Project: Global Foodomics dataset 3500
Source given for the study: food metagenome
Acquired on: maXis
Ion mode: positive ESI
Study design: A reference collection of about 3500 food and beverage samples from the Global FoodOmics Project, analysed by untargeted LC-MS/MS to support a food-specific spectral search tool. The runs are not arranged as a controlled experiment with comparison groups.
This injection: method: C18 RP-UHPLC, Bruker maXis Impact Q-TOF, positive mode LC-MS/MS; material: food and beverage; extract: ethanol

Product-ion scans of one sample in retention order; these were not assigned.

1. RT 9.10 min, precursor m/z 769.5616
strong (>30%): 184.0741
medium (5-30%): 758.5673 722.4802 721.4782 598.5050 597.4877 575.5044 478.3264 195.0047 185.0767 146.9807
weak (<5%): 759.5762 723.4958 576.5099 502.3359

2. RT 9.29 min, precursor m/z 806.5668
strong (>30%): 806.5662 747.4929 624.5058 623.5017 146.9828
medium (5-30%): 749.5046 748.4946 625.5002 602.5272 601.5206 184.0734
weak (<5%): 745.4880 605.5485 603.5197 465.2418 265.2501 164.9925 135.1154 86.0969

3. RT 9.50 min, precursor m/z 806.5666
strong (>30%): 806.5662 747.4932 623.5016 601.5201 146.9829
medium (5-30%): 749.4996 748.4962 625.5087 624.5050 602.5228 184.0741 86.0984

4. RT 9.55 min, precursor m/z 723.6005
strong (>30%): 723.6014
weak (<5%): 579.5432 184.0741

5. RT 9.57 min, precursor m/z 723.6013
strong (>30%): 723.6011
weak (<5%): 184.0743

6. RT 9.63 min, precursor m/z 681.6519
strong (>30%): 646.6337 645.6296 381.3855
medium (5-30%): 663.6429 647.6382 382.3885 365.3629 364.3586 100.1137
weak (<5%): 664.6439

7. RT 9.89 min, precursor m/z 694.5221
strong (>30%): 694.5233
medium (5-30%): 601.5229 600.5073 599.5020 597.4869 575.5048 184.0733
weak (<5%): 598.4958 576.5117 554.4578 553.4612 337.2748 263.2358 261.2220 120.9669

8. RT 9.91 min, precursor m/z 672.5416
strong (>30%): 575.5048 208.2063 184.0755
medium (5-30%): 654.5380 577.5146 576.5027 492.4779 474.4693 226.2160 209.2115 196.2058

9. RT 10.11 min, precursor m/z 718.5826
strong (>30%): 577.5195 184.0742
medium (5-30%): 673.4463 624.5085 623.4998 621.4877 601.5164 599.5014 578.5238 576.5131 575.5052 557.5325 556.5269 539.5241 538.5206 308.2936 254.2547
weak (<5%): 300.2880 272.2675 265.2547 185.0788 123.1188 120.9636 95.0906 83.0871

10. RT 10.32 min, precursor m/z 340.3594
strong (>30%): 208.2075 184.0743
medium (5-30%): 340.3599 236.2404 209.2099 185.0787 125.0007
weak (<5%): 86.0983

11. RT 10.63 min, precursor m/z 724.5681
strong (>30%): 724.5707
weak (<5%): 721.4750 686.4485 624.4966 623.5035 607.3825 603.5527 601.5190 586.4869 585.4910 582.5057 581.4935 549.5381 548.5424 495.2596 386.2807 335.2584 184.0748

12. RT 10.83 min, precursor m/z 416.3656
strong (>30%): 151.0761
medium (5-30%): 416.3666 191.1078 177.0934 152.0810 150.0688
weak (<5%): 192.1101 123.0807

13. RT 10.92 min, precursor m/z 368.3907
strong (>30%): 368.3907
weak (<5%): 102.0958

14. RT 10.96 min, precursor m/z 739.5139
strong (>30%): 598.4904 597.4892
medium (5-30%): 599.4941 562.5496 328.2653 314.2790 313.2760 184.0751
weak (<5%): 201.1664

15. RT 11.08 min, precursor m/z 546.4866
strong (>30%): 546.4868
medium (5-30%): 298.3463

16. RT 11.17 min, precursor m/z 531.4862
strong (>30%): 531.4861
weak (<5%): 381.8044

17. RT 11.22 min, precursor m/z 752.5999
strong (>30%): 752.6005
medium (5-30%): 576.5728
weak (<5%): 713.4472 688.5049 687.5047 609.4812 595.5812 594.5832 577.5770 274.2693 256.2640 210.2209 184.0738

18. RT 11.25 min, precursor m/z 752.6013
strong (>30%): 752.6012
medium (5-30%): 576.5728
weak (<5%): 594.5822 577.5720 256.2649 246.2430 228.2307 210.2202 184.0737

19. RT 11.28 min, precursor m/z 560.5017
strong (>30%): 560.5016
weak (<5%): 295.1581

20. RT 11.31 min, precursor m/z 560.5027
strong (>30%): 560.5035
weak (<5%): 197.0780

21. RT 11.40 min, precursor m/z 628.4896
strong (>30%): 561.5109 560.5031
medium (5-30%): 625.5193 625.0344 562.5076 561.4440 560.4293

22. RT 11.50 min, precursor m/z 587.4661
strong (>30%): 585.4486
medium (5-30%): 587.4650 529.3888

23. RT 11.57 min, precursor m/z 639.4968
strong (>30%): 639.4963
medium (5-30%): 337.2781 311.2992 283.2609
weak (<5%): 560.4975

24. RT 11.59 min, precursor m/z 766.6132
strong (>30%): 766.6185
medium (5-30%): 623.5041 590.5875
weak (<5%): 639.4948 624.5017 608.6138 591.5898 339.2917 101.0719

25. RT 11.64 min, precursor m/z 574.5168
strong (>30%): 574.5165
medium (5-30%): 573.4949 573.4203

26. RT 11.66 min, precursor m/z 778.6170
strong (>30%): 778.6167
medium (5-30%): 236.2390
weak (<5%): 764.6348 639.4962 603.5876 602.5894 584.5765 264.2713 254.2503 237.2424 224.2392 184.0751

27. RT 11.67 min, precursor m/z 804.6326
strong (>30%): 804.6310
medium (5-30%): 639.4946 184.0732
weak (<5%): 802.8891 666.5098 640.4906 146.9859

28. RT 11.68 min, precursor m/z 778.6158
strong (>30%): 778.6166
medium (5-30%): 236.2377
weak (<5%): 764.6409 639.4918 602.5880 254.2497 184.0729

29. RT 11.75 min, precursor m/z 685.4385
strong (>30%): 685.4359

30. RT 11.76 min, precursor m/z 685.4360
strong (>30%): 685.4360

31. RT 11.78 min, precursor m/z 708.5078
strong (>30%): 664.4609 663.4526 608.3942 607.3912 551.3314 495.2674
medium (5-30%): 665.4562 639.4924 609.3959 553.3462 552.3317 497.2692 496.2714 440.2061 439.2077
weak (<5%): 705.5228 640.4984

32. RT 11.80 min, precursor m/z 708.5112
strong (>30%): 664.4571 663.4557 608.3969 607.3924 551.3287 495.2668
medium (5-30%): 705.5523 665.4605 639.4990 609.4014 552.3299 496.2728 439.2043

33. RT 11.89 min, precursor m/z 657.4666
strong (>30%): 590.4855 589.4802
medium (5-30%): 591.4937

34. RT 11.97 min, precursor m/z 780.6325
strong (>30%): 780.6318
medium (5-30%): 184.0723
weak (<5%): 715.5856 642.5059 641.5136 623.6343 622.6170 616.5001 615.4963 605.6035 604.6051 274.2747 256.2634 185.0748

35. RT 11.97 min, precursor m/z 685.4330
strong (>30%): 685.4360 615.4974
medium (5-30%): 616.4937
weak (<5%): 683.4550 617.5012

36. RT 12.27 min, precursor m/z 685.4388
strong (>30%): 685.4390

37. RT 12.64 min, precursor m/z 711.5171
strong (>30%): 644.5278 643.5271
medium (5-30%): 645.5347

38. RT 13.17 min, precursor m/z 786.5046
strong (>30%): 786.5037 743.4632 646.4889 645.4861 623.5038 184.0746 164.0099
medium (5-30%): 784.5807 745.4675 744.4658 649.5154 647.4928 624.5066 487.2213 415.2236 120.9673
weak (<5%): 663.4929 433.2358 226.9522 145.9981
